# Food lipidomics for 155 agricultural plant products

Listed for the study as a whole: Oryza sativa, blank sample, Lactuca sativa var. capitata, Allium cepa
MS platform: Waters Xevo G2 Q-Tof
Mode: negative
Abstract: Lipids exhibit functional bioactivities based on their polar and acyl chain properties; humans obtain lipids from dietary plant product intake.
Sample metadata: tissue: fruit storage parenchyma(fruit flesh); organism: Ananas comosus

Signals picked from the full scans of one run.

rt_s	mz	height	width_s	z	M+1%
565	110.035	2.8e2	1	-	-
565	138.018	2.2e2	2	-	-
566	286.756	2.6e2	2	-	-
566	221.842	3.2e2	3	-	-
566	115.000	3.1e2	2	-	-
566	699.494	4.4e2	2	-	-
566	136.053	2.7e2	2	-	-
567	672.465	2.1e2	2	-	-
567	134.037	3.6e2	4	-	-
568	671.472	4.2e2	2	-	-
568	142.882	3.9e2	5	-	-
568	123.057	3.5e2	1	-	-
568	191.021	1.9e2	2	-	-
569	199.806	1.9e2	3	-	-
569	124.056	3.3e2	2	-	-
570	133.011	6.7e2	5	-	-
570	182.835	3.1e2	2	-	-
570	146.967	5.0e2	2	-	-
570	669.452	3.0e2	2	-	-
570	700.500	3.0e2	1	-	-
570	257.818	3.0e2	2	-	-
571	320.714	4.8e2	4	-	-
571	693.451	5.5e2	2	-	-
571	144.878	4.6e2	2	-	-
571	219.845	4.4e2	2	-	-
571	191.019	3.0e2	2	-	-
571	136.892	2.4e2	2	-	-
571	159.978	2.3e2	5	-	-
572	197.810	4.6e2	3	-	-
572	695.480	3.1e2	2	-	-
572	109.042	5.3e2	1	-	-
572	110.036	2.6e2	2	-	-
572	286.759	2.3e2	2	-	-
572	699.485	3.6e2	2	-	-
572	106.043	3.5e2	3	-	-
572	293.172	3.0e2	2	-	-
573	695.463	4.5e2	5	-	-
573	123.062	4.4e2	2	-	-
573	182.837	3.8e2	2	-	-
573	700.504	2.5e2	3	-	-
573	255.823	2.2e2	3	-	-
574	102.932	2.1e2	2	-	-
574	115.003	3.2e2	1	-	-
574	300.199	2.0e2	2	-	-
574	185.907	3.1e2	2	-	-
574	187.943	2.0e2	5	-	-
575	669.457	4.9e2	3	-	-
575	159.977	3.3e2	2	-	-
575	669.440	5.4e2	4	-	-
575	485.279	3.6e2	1	-	-
575	146.962	2.7e2	1	-	-
575	133.016	6.6e2	2	-	-
575	142.882	3.8e2	3	-	-
575	697.481	3.6e2	10	-	-
575	219.845	5.2e2	2	-	-
576	696.479	2.0e2	2	-	-
576	195.814	3.6e2	2	-	-
576	700.505	2.5e2	1	-	-
576	670.459	2.3e2	2	-	-
576	699.485	2.2e2	2	-	-
577	127.051	2.4e2	2	-	-
577	121.034	2.0e2	2	-	-
577	195.808	6.9e2	3	-	-
577	185.914	2.8e2	2	-	-
577	322.713	4.9e2	4	-	-
577	699.499	4.6e2	5	-	-
578	133.011	5.8e2	5	-	-
578	324.715	2.7e2	3	-	-
578	320.715	5.3e2	3	-	-
578	221.840	3.1e2	4	-	-
578	695.483	2.2e2	2	-	-
578	146.964	3.2e2	2	-	-
578	137.034	2.1e2	3	-	-
579	197.808	5.4e2	7	-	-
579	112.983	2.6e2	3	-	-
579	255.818	2.0e2	2	-	-
579	119.024	2.0e2	1	-	-
579	318.717	2.9e2	2	-	-
579	485.287	2.6e2	3	-	-
579	701.515	2.5e2	2	-	-
579	286.757	1.9e2	4	-	-
580	115.005	3.2e2	1	-	-
580	134.033	2.6e2	4	-	-
580	101.933	2.4e2	5	-	-
581	322.714	6.6e2	6	-	-
581	107.027	1.9e2	3	-	-
581	162.842	2.9e2	2	-	-
581	695.464	3.5e2	3	-	-
581	672.476	2.0e2	5	-	-
581	115.000	2.2e2	2	-	-
582	669.449	6.1e2	4	-	-
582	162.894	2.8e2	1	-	-
582	674.489	2.4e2	4	-	-
582	257.818	2.3e2	2	-	-
582	144.879	4.3e2	5	-	-
582	696.466	2.8e2	2	-	-
582	106.039	2.3e2	2	-	-
583	144.882	5.5e2	4	-	-
583	320.709	2.8e2	3	-	-
583	430.621	1.9e2	3	-	-
